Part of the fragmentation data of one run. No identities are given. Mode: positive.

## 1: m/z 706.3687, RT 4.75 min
above 60% of base peak at m/z 184.074.
25-60% at m/z 86.073	621.312	646.298.
5-25% at m/z 86.098	185.079	225.058	341.016	355.081	356.069	357.066	358.074	359.070	371.112	373.101	374.102	375.098	421.249	430.082	431.087	432.090	433.089	447.120	448.123	449.123	591.531	591.548	623.294	644.292	644.319	645.289	671.182.
below 5% at m/z 344.017	509.192	622.303	645.328.

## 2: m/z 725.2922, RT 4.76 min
above 60% of base peak at m/z 643.291	725.293.
5-25% at m/z 624.317	684.238.

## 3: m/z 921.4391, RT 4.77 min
above 60% of base peak at m/z 643.291	921.442.
5-25% at m/z 301.141.

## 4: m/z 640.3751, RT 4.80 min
above 60% of base peak at m/z 623.317.
5-25% at m/z 510.190	511.192	566.252	567.255	622.314.
below 5% at m/z 454.126	455.130.

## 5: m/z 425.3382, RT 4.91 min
above 60% of base peak at m/z 425.338.
5-25% at m/z 88.113.
below 5% at m/z 59.061	102.129	149.022	239.148	240.148	299.181	338.339	364.869	407.386	408.338.

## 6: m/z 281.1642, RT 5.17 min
above 60% of base peak at m/z 149.022	150.026	151.028.
25-60% at m/z 281.163.
5-25% at m/z 206.088	207.091.
below 5% at m/z 121.029.

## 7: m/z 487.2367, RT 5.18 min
above 60% of base peak at m/z 417.159.
25-60% at m/z 487.230.
5-25% at m/z 147.020	165.031	229.005	305.035	361.091.
below 5% at m/z 97.075	426.933.

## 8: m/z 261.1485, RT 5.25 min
above 60% of base peak at m/z 98.975	159.033	159.998.
25-60% at m/z 99.981	141.005	159.000	261.149.
5-25% at m/z 113.058	139.999	140.011	140.976	178.101	200.055	201.063.
below 5% at m/z 160.035.

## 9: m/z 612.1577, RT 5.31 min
above 60% of base peak at m/z 281.051	355.066	612.162.
25-60% at m/z 223.063	297.083	595.141.
5-25% at m/z 207.032	267.003	299.061	371.109	373.073	595.107.
below 5% at m/z 487.060.

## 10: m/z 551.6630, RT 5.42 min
above 60% of base peak at m/z 551.668.
5-25% at m/z 59.062.
below 5% at m/z 491.257	534.392.

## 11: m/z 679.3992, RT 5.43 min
above 60% of base peak at m/z 184.073.
5-25% at m/z 59.062	185.076	621.353	677.361.

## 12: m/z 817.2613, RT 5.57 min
above 60% of base peak at m/z 817.259.
5-25% at m/z 59.062	179.111	219.172	318.190	632.341	688.393	800.501	800.529.
below 5% at m/z 163.111	184.063	184.073	220.181	234.201	308.118	424.216	470.218	564.337	582.372	787.917	814.642.

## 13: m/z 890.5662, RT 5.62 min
above 60% of base peak at m/z 613.527	890.562.
25-60% at m/z 610.316	808.520	828.489.
5-25% at m/z 612.542	873.537	873.574.
below 5% at m/z 327.288	611.543.

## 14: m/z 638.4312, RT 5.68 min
above 60% of base peak at m/z 621.308	638.433.
5-25% at m/z 88.112	509.187	565.250.
below 5% at m/z 453.124.

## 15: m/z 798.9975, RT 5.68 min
above 60% of base peak at m/z 391.282.
5-25% at m/z 149.025	392.290	408.312	613.542	780.621.
below 5% at m/z 279.149	279.157.

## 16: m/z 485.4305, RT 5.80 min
above 60% of base peak at m/z 485.429.
5-25% at m/z 59.064.
below 5% at m/z 222.798	222.911	227.188	249.833	256.271	383.112	402.153	425.323.

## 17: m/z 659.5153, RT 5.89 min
above 60% of base peak at m/z 659.514.
5-25% at m/z 471.398	583.465	601.445.
below 5% at m/z 59.062	59.068	209.122	285.243	301.142	310.042	386.249	394.372	413.286	496.443	496.457	510.444	510.466	601.470	601.481	614.488	657.452.

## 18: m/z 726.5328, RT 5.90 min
above 60% of base peak at m/z 667.484.
25-60% at m/z 543.486.
5-25% at m/z 542.490	666.487.

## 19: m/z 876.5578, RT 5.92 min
above 60% of base peak at m/z 876.545.
25-60% at m/z 577.519	603.532.
5-25% at m/z 691.648	693.479	789.463	817.481.
below 5% at m/z 469.386	486.413	575.507	578.531	579.529	602.531	604.543	789.536.

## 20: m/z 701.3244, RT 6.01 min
above 60% of base peak at m/z 184.072	683.565.
25-60% at m/z 701.321.
5-25% at m/z 125.001	264.270	265.275	282.287	314.281	340.289	503.497	503.520	520.514	520.529	521.494	521.516	560.497	581.543	603.516	660.279	660.323	683.525.
below 5% at m/z 265.285	312.265	539.534	575.499	682.560	684.482.

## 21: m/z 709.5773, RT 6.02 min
above 60% of base peak at m/z 709.582.
25-60% at m/z 650.511.
5-25% at m/z 526.516.
below 5% at m/z 496.505	520.508.

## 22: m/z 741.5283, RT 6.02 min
above 60% of base peak at m/z 741.530.
5-25% at m/z 600.505	682.459.
below 5% at m/z 558.466	599.507	739.165.

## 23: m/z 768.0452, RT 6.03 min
above 60% of base peak at m/z 725.556	768.035.
25-60% at m/z 184.074.
5-25% at m/z 459.249	542.486	583.393	603.534	604.547	605.547	625.510	626.521	627.486	627.538	666.474	703.583	708.496	709.594	724.522	726.568	751.540.
below 5% at m/z 338.268	577.528	583.415	604.519	625.535	626.499	627.512	708.582.

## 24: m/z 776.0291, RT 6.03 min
above 60% of base peak at m/z 776.023.
5-25% at m/z 591.375	591.538	603.536	732.508.
below 5% at m/z 184.072	566.233	577.520	590.532	604.537	625.530	635.508	666.463	703.584	725.555	733.008	733.029	761.431.

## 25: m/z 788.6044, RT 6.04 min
above 60% of base peak at m/z 603.534.
5-25% at m/z 339.290	352.286	647.503.
below 5% at m/z 265.253.

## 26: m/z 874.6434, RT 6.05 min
above 60% of base peak at m/z 689.644	874.656.
5-25% at m/z 575.504.
below 5% at m/z 601.521	787.459.

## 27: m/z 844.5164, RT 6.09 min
above 60% of base peak at m/z 659.595	844.525.
25-60% at m/z 184.073.
5-25% at m/z 785.455	826.675.
below 5% at m/z 653.548	664.625.

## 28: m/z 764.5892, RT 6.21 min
above 60% of base peak at m/z 706.537.
25-60% at m/z 623.502.
5-25% at m/z 184.073.

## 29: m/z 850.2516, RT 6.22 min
above 60% of base peak at m/z 850.250.
5-25% at m/z 281.052	341.019	355.072	371.101	429.090	445.118	665.548	732.557	763.456	815.222.
below 5% at m/z 184.073	223.065	297.087	415.042	503.106	512.285	519.129	549.458	576.498	576.518	577.127	577.507	587.523	587.549	590.558	651.519	728.543	729.504	754.531	790.479	792.548	799.185	804.548	806.564	806.578.

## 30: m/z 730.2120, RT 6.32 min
above 60% of base peak at m/z 184.071.
5-25% at m/z 185.077	308.292	310.311	712.573.
below 5% at m/z 550.515	589.505	706.545	711.574	712.545.

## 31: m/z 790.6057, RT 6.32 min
above 60% of base peak at m/z 605.547	732.551.
5-25% at m/z 184.072	649.516.

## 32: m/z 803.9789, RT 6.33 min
above 60% of base peak at m/z 184.073	413.262	605.549	621.473.
25-60% at m/z 604.520	605.591	618.564	641.652	688.639	718.585	745.459	786.529.
5-25% at m/z 102.054	146.980	623.542	649.510	688.618	718.604	744.411	745.442	745.487	745.535	745.561	782.570	783.570	784.556.
below 5% at m/z 185.073	186.077	219.186	618.537	689.642.

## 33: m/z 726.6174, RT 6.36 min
above 60% of base peak at m/z 708.575.
25-60% at m/z 262.252	546.522.
5-25% at m/z 528.511	564.532.

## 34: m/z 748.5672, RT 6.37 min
above 60% of base peak at m/z 361.273	388.262.
25-60% at m/z 607.504.
5-25% at m/z 184.073	484.282	563.539	605.540	730.526.
below 5% at m/z 269.228.

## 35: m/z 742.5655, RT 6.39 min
above 60% of base peak at m/z 742.559.
25-60% at m/z 601.509.
5-25% at m/z 184.073	600.508	627.533.
below 5% at m/z 314.272	599.506	725.511.

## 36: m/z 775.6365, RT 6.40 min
above 60% of base peak at m/z 717.590.
5-25% at m/z 184.073	590.555	634.527.

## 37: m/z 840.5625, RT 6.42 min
above 60% of base peak at m/z 782.569.
25-60% at m/z 655.565	699.535	840.574.
5-25% at m/z 184.073.

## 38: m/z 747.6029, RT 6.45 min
above 60% of base peak at m/z 604.535.
25-60% at m/z 184.073.
5-25% at m/z 339.284	603.527	606.549	730.559.
below 5% at m/z 585.562.

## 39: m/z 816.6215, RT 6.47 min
above 60% of base peak at m/z 758.568.
25-60% at m/z 631.565.
5-25% at m/z 184.073	675.532.

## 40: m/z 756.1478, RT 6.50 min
above 60% of base peak at m/z 184.072.
25-60% at m/z 572.463	576.536	697.464	738.576.
5-25% at m/z 185.077	550.484	558.505	558.528	573.464	599.495	614.506	696.444	696.479	696.505	697.483	731.617	732.540	732.592	738.613	753.577	754.508	754.545.

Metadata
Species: Mus musculus
Study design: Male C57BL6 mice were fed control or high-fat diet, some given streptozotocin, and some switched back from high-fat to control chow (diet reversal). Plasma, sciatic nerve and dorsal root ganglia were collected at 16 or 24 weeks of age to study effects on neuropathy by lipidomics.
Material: sciatic nerve
Time: 24 weeks of age
Treatment: high-fat diet plus streptozotocin
Strain: C57BL/6
Study: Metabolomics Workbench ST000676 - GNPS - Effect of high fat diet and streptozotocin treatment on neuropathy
